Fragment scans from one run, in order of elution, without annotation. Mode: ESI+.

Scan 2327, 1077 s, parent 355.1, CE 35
{"m_z": [164.2, 163.1, 145.1], "I": [3, 100, 4]}

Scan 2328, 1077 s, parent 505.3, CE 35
{"m_z": [489.3, 488.4, 487.3, 486.4, 340.2, 310.3, 293.3, 283.2, 266.2, 253.3, 252.2, 236.2, 223.2, 222.2, 165.1, 153.2], "I": [3, 15, 34, 15, 3, 3, 8, 7, 16, 15, 74, 4, 13, 100, 7, 7]}

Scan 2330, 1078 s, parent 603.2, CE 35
{"m_z": [586.3, 585.3, 558.3, 557.3, 429.2, 412.3, 411.2, 394.3, 393.3, 341.2, 323.2, 298.2, 297.2, 279.1, 251.1, 250.2, 249.1, 233.2, 232.2, 187.1], "I": [26, 52, 2, 4, 5, 19, 100, 4, 4, 3, 8, 15, 94, 8, 10, 13, 16, 2, 3, 6]}

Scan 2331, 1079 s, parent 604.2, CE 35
{"m_z": [587.3, 586.2, 585.3, 557.3, 429.3, 413.2, 412.2, 411.2, 394.2, 393.3, 341.2, 323.2, 299.2, 298.2, 297.1, 279.2, 275.1, 251.2, 250.2, 249.2, 233.2, 232.1, 187.1], "I": [6, 19, 42, 4, 5, 3, 24, 100, 4, 3, 3, 5, 3, 18, 78, 4, 2, 10, 13, 17, 2, 2, 4]}

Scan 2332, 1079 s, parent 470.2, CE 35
{"m_z": [454.3, 453.3, 452.4, 451.7, 412.4, 400.3, 399.3, 397.3, 396.2, 395.3, 382.2, 381.3, 372.2, 371.2, 355.3, 354.2, 325.3, 283.2], "I": [26, 100, 38, 6, 2, 3, 14, 3, 5, 3, 9, 11, 14, 59, 4, 18, 2, 2]}

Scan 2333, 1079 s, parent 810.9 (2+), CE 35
{"m_z": [1223.6, 1222.7, 1221.6, 1166.7, 1165.7, 1164.6, 1066.6, 1065.4, 994.5, 794.1, 793.2, 789.2, 788.5, 787.9, 737.5, 736.7, 735.8, 727.7, 724.2, 723.1, 722.4, 681.1, 680.2, 671.7, 666.9, 666.1, 538.5], "I": [2, 7, 7, 4, 9, 20, 7, 9, 3, 6, 9, 5, 9, 7, 15, 100, 3, 2, 2, 14, 10, 9, 59, 2, 3, 14, 2]}

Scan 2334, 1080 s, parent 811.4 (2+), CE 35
{"m_z": [1223.6, 1222.7, 1221.6, 1166.6, 1165.7, 1164.6, 1066.6, 1065.6, 995.6, 994.4, 794.2, 793.2, 789.0, 788.1, 738.5, 737.6, 736.6, 728.6, 727.7, 723.6, 722.6, 680.7, 679.8, 671.3, 666.7, 665.9, 439.2, 308.3], "I": [3, 5, 7, 5, 11, 21, 4, 6, 4, 4, 5, 10, 4, 18, 2, 20, 100, 4, 5, 3, 15, 34, 36, 3, 9, 9, 2, 2]}

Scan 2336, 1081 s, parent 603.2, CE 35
{"m_z": [586.3, 585.2, 557.3, 429.2, 412.3, 411.2, 394.2, 393.2, 323.3, 298.2, 297.1, 279.1, 269.1, 251.3, 250.2, 249.2, 232.2, 187.1], "I": [21, 49, 3, 4, 19, 100, 5, 2, 3, 16, 92, 7, 3, 9, 13, 16, 4, 5]}

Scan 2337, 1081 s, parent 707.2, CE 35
{"m_z": [514.8, 497.1, 324.3, 323.1, 295.1], "I": [18, 11, 2, 100, 3]}

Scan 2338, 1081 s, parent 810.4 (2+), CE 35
{"m_z": [1222.6, 1221.6, 1166.6, 1165.6, 1164.6, 1067.7, 1066.6, 1065.5, 995.6, 994.5, 793.7, 792.9, 789.1, 788.1, 775.8, 738.1, 737.1, 736.4, 728.4, 727.7, 723.5, 722.6, 681.2, 680.2, 667.1, 666.1, 456.3, 308.2], "I": [9, 16, 8, 23, 33, 3, 7, 12, 4, 8, 8, 6, 6, 27, 3, 8, 96, 85, 3, 10, 6, 31, 13, 100, 6, 27, 3, 4]}

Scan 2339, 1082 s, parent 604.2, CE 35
{"m_z": [587.4, 586.3, 585.3, 557.2, 429.3, 413.2, 412.2, 411.2, 394.3, 393.4, 323.2, 299.2, 298.3, 297.2, 279.1, 251.2, 250.2, 249.2, 233.3, 232.3, 187.2], "I": [4, 16, 44, 4, 4, 3, 26, 100, 6, 4, 3, 2, 16, 89, 6, 11, 13, 15, 2, 2, 4]}

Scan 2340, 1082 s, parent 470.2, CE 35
{"m_z": [455.3, 454.3, 453.3, 452.4, 451.4, 412.3, 400.2, 399.3, 398.5, 396.4, 395.3, 394.3, 382.4, 381.3, 372.3, 371.2, 355.3, 354.2, 341.3, 340.3, 220.3], "I": [3, 20, 100, 34, 7, 3, 2, 9, 3, 4, 3, 2, 8, 14, 9, 35, 2, 11, 2, 4, 4]}

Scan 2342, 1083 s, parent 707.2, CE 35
{"m_z": [514.8, 514.2, 497.1, 324.2, 323.1, 295.2, 277.2], "I": [17, 4, 11, 2, 100, 3, 3]}

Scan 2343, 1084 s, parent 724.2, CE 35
{"m_z": [706.7, 706.0, 532.6, 515.0, 514.2, 497.1, 323.2], "I": [100, 5, 3, 82, 15, 4, 32]}

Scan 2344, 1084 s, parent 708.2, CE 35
{"m_z": [515.9, 514.8, 498.1, 497.1, 324.1, 323.1, 295.1], "I": [4, 28, 3, 10, 16, 100, 2]}

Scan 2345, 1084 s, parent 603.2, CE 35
{"m_z": [586.3, 585.3, 584.6, 557.4, 429.2, 412.3, 411.2, 394.2, 393.2, 341.0, 323.1, 298.1, 297.2, 279.1, 251.3, 250.2, 249.2, 232.2, 187.2], "I": [19, 46, 6, 3, 3, 22, 100, 7, 2, 2, 6, 18, 94, 4, 8, 13, 15, 3, 4]}

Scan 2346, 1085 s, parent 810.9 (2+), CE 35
{"m_z": [1222.6, 1221.6, 1166.7, 1165.6, 1164.7, 1067.6, 1066.6, 1065.5, 994.6, 794.6, 793.6, 792.8, 789.0, 788.2, 737.6, 736.7, 728.5, 727.6, 723.7, 722.7, 714.6, 681.1, 680.1, 667.3, 666.1, 657.6], "I": [4, 7, 4, 13, 17, 2, 5, 10, 6, 3, 7, 2, 4, 16, 18, 100, 4, 5, 5, 17, 3, 12, 62, 4, 18, 2]}

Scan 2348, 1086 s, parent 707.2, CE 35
{"m_z": [514.7, 497.2, 323.1, 295.2], "I": [22, 11, 100, 2]}

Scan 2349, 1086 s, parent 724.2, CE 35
{"m_z": [708.3, 706.9, 706.2, 514.8, 513.9, 497.2, 323.2], "I": [3, 90, 17, 100, 8, 7, 34]}

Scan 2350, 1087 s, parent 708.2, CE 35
{"m_z": [516.0, 514.9, 514.2, 498.2, 497.1, 324.1, 323.1], "I": [4, 24, 5, 3, 12, 17, 100]}

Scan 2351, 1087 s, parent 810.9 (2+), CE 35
{"m_z": [1222.6, 1221.6, 1166.8, 1165.6, 1164.6, 1066.6, 1065.6, 995.6, 994.6, 794.2, 793.2, 789.1, 788.1, 780.4, 765.0, 737.6, 736.6, 727.7, 723.5, 722.7, 681.1, 680.1, 672.2, 671.3, 666.6, 665.9, 421.4, 308.2], "I": [6, 8, 4, 13, 22, 6, 13, 3, 3, 4, 8, 4, 17, 2, 3, 20, 100, 8, 3, 21, 9, 70, 2, 3, 14, 10, 3, 3]}

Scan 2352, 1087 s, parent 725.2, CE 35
{"m_z": [707.8, 706.7, 706.1, 515.9, 514.9, 514.2, 497.3, 323.1], "I": [13, 100, 10, 11, 39, 6, 3, 9]}

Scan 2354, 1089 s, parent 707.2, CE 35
{"m_z": [514.9, 514.2, 497.1, 323.1, 295.2, 277.2], "I": [22, 4, 13, 100, 3, 3]}

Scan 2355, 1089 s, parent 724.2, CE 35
{"m_z": [706.7, 514.8, 513.4, 497.0, 323.1], "I": [50, 100, 2, 7, 31]}

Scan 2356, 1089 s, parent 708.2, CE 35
{"m_z": [515.9, 514.9, 514.3, 498.1, 497.1, 324.2, 323.2, 295.2], "I": [5, 31, 5, 4, 12, 16, 100, 2]}

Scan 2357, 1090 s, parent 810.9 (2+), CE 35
{"m_z": [1222.7, 1221.5, 1166.6, 1165.6, 1164.5, 1136.8, 1066.6, 1065.5, 994.7, 793.4, 788.7, 788.0, 737.6, 736.6, 727.9, 723.7, 722.7, 681.4, 680.5, 679.8, 667.0, 666.2, 538.4, 308.3], "I": [4, 8, 5, 12, 19, 3, 5, 8, 6, 10, 5, 10, 17, 100, 4, 3, 16, 4, 34, 39, 2, 17, 3, 4]}

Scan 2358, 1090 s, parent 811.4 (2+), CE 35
{"m_z": [1222.7, 1221.7, 1166.6, 1165.5, 1164.6, 1066.6, 1065.6, 995.5, 994.5, 793.5, 792.8, 788.6, 788.0, 737.6, 736.6, 728.7, 727.6, 723.4, 722.6, 681.7, 680.6, 679.8, 671.3, 666.7, 666.0, 456.3, 308.2], "I": [4, 6, 4, 10, 18, 4, 7, 3, 4, 6, 3, 9, 9, 22, 100, 2, 3, 4, 10, 4, 30, 33, 3, 7, 12, 2, 2]}

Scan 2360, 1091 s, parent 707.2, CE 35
{"m_z": [514.9, 514.3, 497.2, 323.1, 295.2], "I": [27, 5, 13, 100, 3]}

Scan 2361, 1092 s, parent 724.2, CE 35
{"m_z": [706.9, 706.3, 514.8, 497.1, 323.1], "I": [29, 8, 100, 5, 17]}

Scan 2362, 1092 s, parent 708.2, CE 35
{"m_z": [515.9, 514.9, 498.1, 497.1, 324.2, 323.1, 295.2], "I": [4, 45, 3, 15, 14, 100, 3]}

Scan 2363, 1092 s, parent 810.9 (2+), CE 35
{"m_z": [1222.7, 1221.7, 1166.6, 1165.6, 1164.6, 1066.6, 1065.5, 995.6, 994.4, 794.7, 793.8, 792.8, 788.7, 787.9, 780.1, 737.6, 736.7, 735.7, 728.2, 722.6, 681.1, 680.1, 671.7, 667.1, 666.1], "I": [7, 10, 5, 10, 17, 5, 9, 3, 5, 2, 6, 3, 9, 13, 2, 16, 100, 3, 5, 14, 11, 59, 2, 3, 17]}

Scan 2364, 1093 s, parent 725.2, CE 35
{"m_z": [707.9, 706.8, 706.1, 516.0, 514.9, 514.3, 497.2, 324.2, 323.1], "I": [8, 100, 11, 25, 99, 14, 4, 7, 17]}

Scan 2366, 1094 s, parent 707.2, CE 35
{"m_z": [515.1, 514.4, 497.0, 323.1, 295.3, 277.1], "I": [28, 6, 14, 100, 3, 2]}

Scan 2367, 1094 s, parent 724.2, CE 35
{"m_z": [706.7, 514.8, 497.1, 323.2], "I": [32, 100, 5, 25]}

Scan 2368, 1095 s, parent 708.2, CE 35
{"m_z": [516.0, 514.9, 498.1, 497.1, 324.2, 323.2, 295.1, 277.2], "I": [8, 51, 4, 16, 16, 100, 2, 2]}

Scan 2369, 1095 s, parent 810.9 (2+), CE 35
{"m_z": [1222.7, 1221.7, 1166.6, 1165.6, 1164.7, 1066.6, 1065.5, 995.6, 994.5, 794.2, 793.5, 792.8, 789.0, 788.1, 737.2, 736.4, 727.6, 723.7, 722.5, 682.2, 681.1, 680.0, 666.9, 666.1, 609.4, 456.2, 439.0, 308.3], "I": [8, 17, 9, 22, 29, 10, 13, 4, 7, 6, 11, 5, 5, 24, 100, 85, 11, 6, 24, 3, 21, 96, 5, 23, 3, 3, 3, 6]}

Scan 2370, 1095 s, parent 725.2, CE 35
{"m_z": [707.8, 706.7, 705.8, 694.2, 516.0, 514.9, 514.3, 497.2, 324.2, 323.1], "I": [11, 98, 6, 2, 27, 100, 18, 6, 3, 16]}

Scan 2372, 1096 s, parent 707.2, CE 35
{"m_z": [515.0, 514.2, 497.2, 323.1, 295.1, 277.2], "I": [29, 4, 17, 100, 3, 2]}

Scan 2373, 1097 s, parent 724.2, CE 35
{"m_z": [706.7, 514.8, 497.0, 323.2], "I": [30, 100, 6, 26]}

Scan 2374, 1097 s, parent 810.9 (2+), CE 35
{"m_z": [1223.5, 1222.6, 1221.6, 1166.6, 1165.6, 1164.6, 1066.6, 1065.6, 995.5, 994.5, 794.1, 793.2, 789.2, 788.1, 738.0, 737.1, 736.4, 728.6, 727.8, 722.7, 681.6, 680.6, 679.9, 666.6, 665.9, 456.2, 439.2, 308.2], "I": [4, 10, 13, 4, 21, 27, 7, 13, 4, 7, 8, 14, 6, 20, 8, 89, 100, 7, 11, 30, 5, 46, 45, 18, 13, 3, 4, 4]}

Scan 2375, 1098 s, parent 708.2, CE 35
{"m_z": [516.0, 514.9, 498.1, 497.1, 324.2, 323.1, 295.2, 277.1], "I": [7, 48, 4, 21, 19, 100, 3, 2]}

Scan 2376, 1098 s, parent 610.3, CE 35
{"m_z": [592.3, 591.3, 579.3, 578.3, 577.3, 450.4, 449.3, 448.2, 437.4, 436.3, 434.3, 413.2, 399.3, 398.3, 397.3, 396.4, 395.2, 369.4, 368.3, 366.3, 365.3, 348.3, 336.4, 236.1, 224.3, 196.1, 195.2, 174.2], "I": [3, 3, 3, 8, 24, 4, 28, 100, 3, 15, 2, 4, 3, 27, 100, 7, 2, 3, 8, 7, 13, 3, 2, 10, 3, 2, 16, 3]}

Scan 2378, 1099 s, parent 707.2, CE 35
{"m_z": [514.8, 497.1, 324.2, 323.2, 295.2, 277.1], "I": [37, 20, 3, 100, 4, 3]}

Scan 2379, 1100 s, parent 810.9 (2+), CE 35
{"m_z": [1222.5, 1221.6, 1166.6, 1165.6, 1164.5, 1066.6, 1065.5, 995.5, 994.6, 795.0, 794.0, 793.3, 789.1, 788.2, 738.0, 737.1, 736.4, 729.3, 727.7, 723.6, 722.6, 681.5, 680.5, 679.9, 667.4, 666.2, 421.5, 308.3], "I": [7, 21, 6, 20, 33, 6, 14, 4, 12, 5, 6, 12, 8, 38, 12, 94, 100, 5, 7, 5, 37, 8, 51, 62, 5, 37, 4, 4]}

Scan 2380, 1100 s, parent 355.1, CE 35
{"m_z": [193.1, 163.1], "I": [8, 100]}

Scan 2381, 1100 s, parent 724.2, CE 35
{"m_z": [709.4, 706.7, 689.5, 641.7, 514.9, 497.2, 460.6, 452.0, 414.7, 323.1], "I": [4, 42, 3, 2, 100, 9, 5, 3, 3, 29]}

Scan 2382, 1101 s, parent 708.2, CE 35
{"m_z": [689.2, 516.0, 515.0, 514.3, 498.1, 497.1, 324.1, 323.1, 295.1, 277.2], "I": [3, 7, 43, 8, 6, 18, 17, 100, 3, 2]}

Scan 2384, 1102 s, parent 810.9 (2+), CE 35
{"m_z": [1222.6, 1221.7, 1167.4, 1166.4, 1165.6, 1164.6, 1066.6, 1065.5, 994.5, 794.2, 793.3, 788.7, 787.8, 780.3, 738.1, 737.5, 736.6, 728.4, 727.6, 724.1, 722.7, 681.0, 680.1, 671.5, 667.2, 666.2, 657.3, 308.3], "I": [6, 8, 3, 6, 11, 23, 5, 7, 4, 4, 5, 9, 8, 2, 4, 14, 100, 2, 4, 2, 17, 10, 61, 4, 4, 18, 3, 4]}

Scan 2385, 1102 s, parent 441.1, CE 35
{"m_z": [423.2], "I": [100]}

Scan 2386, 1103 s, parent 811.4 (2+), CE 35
{"m_z": [1223.7, 1222.6, 1221.6, 1166.7, 1165.5, 1164.6, 1067.5, 1066.6, 1065.5, 994.6, 793.7, 792.9, 789.1, 788.1, 738.0, 737.1, 736.5, 735.9, 727.8, 723.6, 722.7, 682.2, 681.0, 680.1, 672.0, 666.1, 658.0, 533.5], "I": [4, 13, 17, 8, 15, 36, 3, 6, 10, 5, 10, 7, 9, 25, 5, 86, 99, 3, 7, 5, 21, 5, 21, 100, 3, 25, 4, 4]}

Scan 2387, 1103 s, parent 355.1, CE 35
{"m_z": [193.0, 164.1, 163.0, 145.1], "I": [7, 2, 100, 3]}

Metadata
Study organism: Solanum melongena
Instrument: LTQ-FT (Thermo Fisher Scientific)
Run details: cultivar: Senryounigou; organism: Solanum melongena; tissue: fruit
Data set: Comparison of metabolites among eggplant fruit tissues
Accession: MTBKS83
